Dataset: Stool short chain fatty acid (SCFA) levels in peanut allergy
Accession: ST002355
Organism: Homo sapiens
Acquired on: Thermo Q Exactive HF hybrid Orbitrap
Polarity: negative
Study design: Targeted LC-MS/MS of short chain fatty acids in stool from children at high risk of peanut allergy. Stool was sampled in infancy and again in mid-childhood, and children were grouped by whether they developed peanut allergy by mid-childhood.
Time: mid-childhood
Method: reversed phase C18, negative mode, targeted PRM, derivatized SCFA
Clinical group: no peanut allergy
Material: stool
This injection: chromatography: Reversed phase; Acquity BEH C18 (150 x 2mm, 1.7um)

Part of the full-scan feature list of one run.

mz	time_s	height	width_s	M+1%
264.935	247	9.2e3	8	-
248.919	247	9.0e3	9	-
259.934	247	8.5e3	2	-
316.849	247	7.8e3	2	-
325.902	248	2.1e4	30	-
252.884	248	1.5e4	17	-
357.858	248	1.3e4	24	-
342.856	248	1.1e4	8	-
256.822	248	1.0e4	8	-
186.914	248	9.6e3	34	-
227.967	248	7.7e3	2	-
307.891	248	1.6e4	53	-
273.924	248	1.4e4	25	-
266.855	248	1.3e4	13	-
181.839	248	1.3e4	26	-
255.858	248	1.3e4	13	-
161.100	248	1.3e4	5	-
160.917	248	9.5e3	4	-
211.908	248	9.3e3	3	-
433.872	248	9.3e3	5	-
259.920	248	7.0e3	2	-
343.894	248	6.7e3	2	-
201.906	248	2.5e4	42	-
206.840	248	2.2e4	40	-
195.907	248	1.5e4	9	-
215.887	248	1.5e4	24	-
236.888	248	1.4e4	14	-
378.779	248	1.3e4	24	-
181.932	248	1.2e4	5	-
163.039	248	8.8e3	3	-
346.802	248	8.2e3	3	-
175.887	248	1.3e4	15	-
217.884	248	1.0e4	16	-
295.882	248	9.1e3	4	-
244.901	248	7.6e3	12	-
179.035	248	7.4e3	3	-
171.946	249	2.3e4	27	-
377.844	249	2.2e4	14	-
311.852	249	2.2e4	17	-
379.822	249	1.6e4	19	-
230.909	249	1.5e4	45	-
216.869	249	1.4e4	41	-
155.931	249	1.3e4	31	-
265.887	249	1.2e4	28	-
406.847	249	7.6e3	3	-
236.878	249	2.4e4	29	-
319.810	249	1.3e4	20	-
292.909	249	1.3e4	34	-
191.019	249	1.3e4	4	-
197.940	249	1.2e4	5	-
163.023	249	9.4e3	4	-
210.834	249	9.2e3	5	-
240.871	249	8.3e3	4	-
205.892	249	7.0e3	2	-
217.854	250	2.0e4	14	-
249.942	250	1.3e4	15	-
194.933	250	1.2e4	16	-
168.030	250	7.1e3	2	-
161.902	250	2.2e4	11	-
223.848	250	1.6e4	24	-
267.887	250	1.2e4	37	-
231.863	250	1.1e4	33	-
268.869	250	8.9e3	7	-
277.907	250	7.9e3	3	-
254.880	250	7.3e3	2	-
262.852	250	2.8e4	34	-
330.900	250	1.8e4	17	-
193.926	250	1.6e4	19	-
206.843	250	1.3e4	23	-
283.955	250	1.0e4	20	-
157.931	250	8.3e3	1	-
199.936	250	8.0e3	7	-
227.901	250	7.6e3	4	-
223.902	250	2.4e4	7	-
355.863	250	2.4e4	19	-
174.929	250	1.4e4	9	-
187.894	250	1.2e4	25	-
218.866	250	1.0e4	16	-
301.805	250	9.5e3	14	-
387.835	250	9.3e3	8	-
185.878	250	8.1e3	1	-
150.889	250	7.6e3	5	-
209.929	250	7.2e3	2	-
259.898	250	7.0e3	5	-
303.938	250	6.7e3	3	-
235.862	251	2.3e4	5	-
291.884	251	1.5e4	35	-
181.947	251	1.1e4	5	-
359.853	251	1.0e4	36	-
162.933	251	8.9e3	5	-
344.823	251	8.6e3	12	-
175.930	251	8.0e3	6	-
190.881	251	7.3e3	2	-
390.875	251	6.5e3	3	-
207.783	251	6.5e3	3	-
314.851	251	2.0e4	31	-
207.878	251	1.6e4	8	-
299.828	251	1.4e4	18	-
200.881	251	1.3e4	20	-
191.019	251	1.0e4	2	-
176.952	251	9.4e3	3	-
227.913	251	8.9e3	15	-
445.832	251	8.7e3	8	-
174.914	251	7.5e3	3	-
353.856	251	7.3e3	3	-
205.787	251	6.7e3	4	-
176.884	251	2.8e4	38	-
223.902	251	2.4e4	3	-
242.875	251	1.3e4	24	-
278.854	251	9.9e3	13	-
240.903	251	8.8e3	8	-
336.891	251	6.1e3	3	-
399.921	251	1.7e4	45	-
272.922	251	1.1e4	55	-
227.967	251	8.0e3	3	-
330.839	251	7.3e3	3	-
341.906	251	7.1e3	2	-
231.854	252	1.5e4	31	-
211.918	252	1.5e4	11	-
366.870	252	9.1e3	10	-
155.046	252	8.7e3	19	-
174.828	252	8.1e3	2	-
247.885	252	7.8e3	2	-
181.931	252	7.7e3	2	-
287.913	252	7.4e3	8	-
173.023	252	6.4e3	2	-
291.875	252	1.3e4	23	-
323.901	252	9.5e3	4	-
239.887	252	8.5e3	2	-
323.112	253	1.1e4	4	-
160.917	253	7.0e3	4	-
291.008	253	7.0e3	5	-
194.855	253	1.2e4	44	-
216.919	253	9.9e3	26	-
174.863	253	9.5e3	9	-
163.941	253	2.2e4	56	-
236.858	253	1.2e4	11	-
397.827	253	8.9e3	37	-
172.832	253	7.4e3	6	-
276.880	253	6.4e3	2	-
235.991	254	2.3e4	2	-
207.985	254	1.5e4	3	-
226.898	254	1.3e4	52	-
346.802	254	8.2e3	7	-
207.890	254	6.0e3	2	-
180.923	254	2.9e4	7	-
185.082	254	8.4e3	5	-
208.073	254	8.9e3	7	-
353.857	254	8.6e3	6	-
234.929	254	7.9e3	5	-
256.890	254	7.9e3	9	-
266.873	254	7.6e3	5	-
297.847	254	6.8e3	2	-
155.873	254	6.5e3	3	-
236.999	254	6.4e3	2	-
252.996	254	6.2e3	3	-
174.828	255	7.8e3	1	-
199.047	255	7.4e3	12	-
223.902	255	2.2e4	2	-
235.863	255	2.2e4	5	-
406.258	255	1.7e4	4	-
294.986	255	9.8e3	5	-
165.041	255	7.4e3	2	-
230.914	255	7.4e3	2	-
160.918	255	1.1e4	4	-
299.842	255	7.8e3	7	-
198.904	255	7.0e3	6	-
225.846	255	6.7e3	13	-
205.788	255	5.5e3	1	-
410.813	256	1.2e4	22	-
321.912	256	1.1e4	55	-
259.934	256	9.7e3	27	-
222.916	256	7.5e3	3	-
255.951	256	6.0e3	1	-
251.822	256	2.9e4	25	-
169.907	256	1.3e4	7	-
152.978	256	8.5e3	61	-
181.947	256	7.7e3	8	-
254.881	256	7.0e3	2	-
228.994	256	5.9e3	3	-
291.866	256	2.4e4	43	-
420.860	256	1.2e4	24	-
330.839	256	7.9e3	14	-
310.888	256	5.9e3	2	-
286.909	256	2.8e4	92	-
179.892	256	1.1e4	36	-
320.904	256	9.4e3	40	-
268.869	256	8.1e3	9	-
266.924	256	8.1e3	6	-
285.927	256	8.0e3	7	-
263.850	256	6.6e3	5	-
217.902	256	6.3e3	2	-
223.902	257	2.1e4	2	-
207.984	257	1.6e4	6	-
321.904	257	1.9e4	39	-
174.828	257	8.3e3	5	-
165.041	257	7.0e3	4	-
369.862	257	6.9e3	5	-
208.825	257	6.9e3	7	-
216.872	258	1.2e4	34	-
327.860	258	9.6e3	8	-
247.885	258	9.5e3	13	-
194.937	258	9.2e3	26	-
171.007	258	8.9e3	2	-
323.901	258	8.9e3	17	-
416.848	258	8.5e3	6	-
175.941	258	7.8e3	5	-
176.952	258	7.0e3	5	-
276.923	258	6.7e3	2	-
297.846	258	6.7e3	8	-
259.910	258	6.2e3	4	-
339.909	258	2.3e4	66	-
308.891	258	1.1e4	20	-
316.849	258	9.3e3	28	-
345.865	258	9.3e3	15	-
162.933	258	6.3e3	2	-
352.873	258	2.8e4	51	-
185.006	258	9.2e3	55	-
369.906	258	8.4e3	3	-
267.010	258	7.8e3	3	-
184.025	258	7.7e3	3	-
332.933	258	1.0e4	34	-
185.878	258	8.6e3	7	-
212.911	258	8.5e3	59	-
200.890	258	7.8e3	4	-
377.858	258	7.2e3	3	-
277.937	258	6.3e3	3	-
210.940	258	6.1e3	2	-
199.851	258	5.8e3	4	-
341.906	259	9.1e3	42	-
160.917	259	7.1e3	2	-
216.909	259	6.7e3	5	-
248.900	259	9.1e3	8	-
157.931	259	8.7e3	11	-
269.982	259	6.2e3	7	-
273.885	259	6.0e3	5	-
235.991	259	2.5e4	6	-
286.913	259	1.6e4	13	-
281.090	259	1.1e4	5	-
295.882	259	1.0e4	49	-
196.941	259	1.0e4	66	-
234.929	259	8.3e3	5	-
445.832	259	7.4e3	4	-
233.913	259	7.1e3	10	-
223.902	259	2.2e4	3	-
348.168	260	7.4e3	2	-
209.929	260	7.0e3	8	-
230.914	260	6.4e3	14	-
211.047	260	6.2e3	3	-
222.984	260	5.9e3	5	-
227.901	260	7.3e3	6	-
205.787	260	6.9e3	2	-
446.907	260	5.8e3	2	-
342.856	260	5.8e3	1	-
207.878	260	1.6e4	6	-
194.927	260	8.2e3	4	-
334.881	260	8.1e3	11	-
163.039	260	7.9e3	9	-
240.903	260	6.9e3	8	-
156.987	260	6.8e3	4	-
207.783	260	6.0e3	4	-
235.862	260	2.4e4	3	-
276.922	260	8.5e3	7	-
220.950	260	5.6e3	3	-
226.901	261	1.7e4	61	-
319.888	261	9.5e3	2	-
344.823	261	8.3e3	40	-
261.920	261	7.0e3	4	-
267.953	261	6.9e3	4	-
227.967	261	9.8e3	15	-
255.882	261	9.2e3	19	-
387.835	261	8.6e3	13	-
363.870	261	7.8e3	6	-
215.905	261	1.1e4	33	-
190.921	261	7.9e3	9	-
237.908	261	7.7e3	28	-
306.860	261	6.6e3	3	-
172.028	262	1.1e4	38	-
218.868	262	1.0e4	23	-
265.951	262	7.5e3	9	-
366.870	262	7.1e3	10	-
237.925	262	1.4e4	97	-
294.986	262	9.4e3	7	-
174.863	262	8.7e3	4	-
218.868	262	8.1e3	35	-
342.844	262	7.4e3	6	-
200.919	262	7.2e3	15	-
236.858	262	7.1e3	3	-
222.916	263	7.7e3	7	-
249.964	263	6.7e3	7	-
160.917	263	6.6e3	5	-
361.189	263	5.6e3	2	-
333.930	263	5.5e3	3	-
337.890	263	1.3e4	40	-
248.900	263	9.3e3	15	-
341.090	263	8.1e3	6	-
497.236	263	6.6e3	4	-
259.910	263	6.1e3	6	-
255.862	263	5.7e3	2	-
159.102	263	5.5e3	2	-
433.872	263	1.1e4	15	-
239.887	263	8.9e3	38	-
282.950	263	2.9e4	89	-
200.890	263	7.7e3	2	-
324.883	263	7.0e3	3	-
157.086	263	6.0e3	2	-
279.955	264	2.9e4	98	-
496.233	264	2.1e4	7	-
304.918	264	1.6e4	26	-
259.883	264	1.1e4	27	-
227.913	264	8.8e3	9	-
162.933	264	6.2e3	6	-
227.901	264	6.2e3	2	-
297.828	264	6.1e3	2	-
389.892	264	5.5e3	2	-
194.946	264	5.7e3	2	-
175.941	264	8.2e3	14	-
210.834	264	7.8e3	13	-
211.992	264	7.4e3	7	-
200.933	264	6.1e3	4	-
488.830	265	1.3e4	49	-
272.925	265	6.9e3	4	-
336.891	265	5.5e3	4	-
235.990	265	2.5e4	6	-
332.847	265	7.7e3	6	-
207.984	265	1.6e4	6	-
157.931	265	7.0e3	6	-
187.097	265	5.5e3	3	-
350.859	265	2.4e4	53	-
298.941	265	7.7e3	5	-
209.929	265	7.1e3	4	-
228.903	265	7.0e3	4	-
256.955	265	6.1e3	2	-
182.977	266	7.3e3	2	-
198.903	266	6.0e3	2	-
174.863	266	5.9e3	4	-
240.871	266	9.4e3	25	-
355.894	266	9.2e3	20	-
327.860	266	7.1e3	6	-
277.937	266	7.0e3	10	-
156.987	266	6.4e3	2	-
333.930	266	6.2e3	4	-
236.858	266	5.8e3	2	-
159.102	266	5.5e3	2	-
188.951	266	8.8e3	13	-
174.915	266	7.7e3	14	-
312.834	266	6.2e3	2	-
199.936	267	8.6e3	14	-
353.857	267	7.7e3	9	-
289.891	267	7.0e3	7	-
342.844	267	7.0e3	4	-
225.062	267	6.4e3	6	-
306.860	267	6.0e3	7	-
303.932	267	5.7e3	3	-
218.982	267	1.2e4	49	-
177.865	267	1.0e4	80	-
203.879	267	6.5e3	3	-
283.947	267	1.8e4	63	-
177.940	267	8.3e3	7	-
160.917	267	7.1e3	2	-
228.994	267	5.7e3	3	-
235.962	268	9.8e3	39	-
184.025	268	8.0e3	18	-
163.039	268	7.0e3	6	-
393.850	268	6.4e3	2	-
202.918	268	5.7e3	2	-
429.861	268	5.7e3	3	-
255.026	268	5.6e3	3	-
223.902	268	2.6e4	10	-
295.105	268	1.7e4	5	-
240.903	268	9.0e3	12	-
174.828	268	7.4e3	12	-
299.842	268	7.0e3	7	-
194.946	268	6.4e3	2	-
411.855	268	5.7e3	3	-
214.049	268	7.3e3	4	-
311.875	268	6.2e3	2	-
269.982	268	6.0e3	44	-
235.990	268	2.4e4	5	-
207.984	268	1.4e4	6	-
234.934	268	1.2e4	60	-
273.017	268	8.9e3	18	-
220.950	268	7.1e3	3	-
159.886	268	6.3e3	8	-
205.892	268	5.5e3	3	-
211.918	269	8.4e3	7	-
175.968	269	8.0e3	7	-
346.802	269	7.9e3	14	-
174.997	269	7.7e3	10	-
387.835	269	7.6e3	3	-
161.925	269	6.9e3	4	-
182.977	269	6.0e3	2	-
324.883	269	5.6e3	3	-
159.938	269	1.1e4	59	-
293.885	269	2.8e4	96	-
301.935	269	9.9e3	41	-
194.927	269	7.9e3	10	-
225.846	269	6.5e3	2	-
320.101	270	9.5e3	7	-
283.930	270	9.5e3	38	-
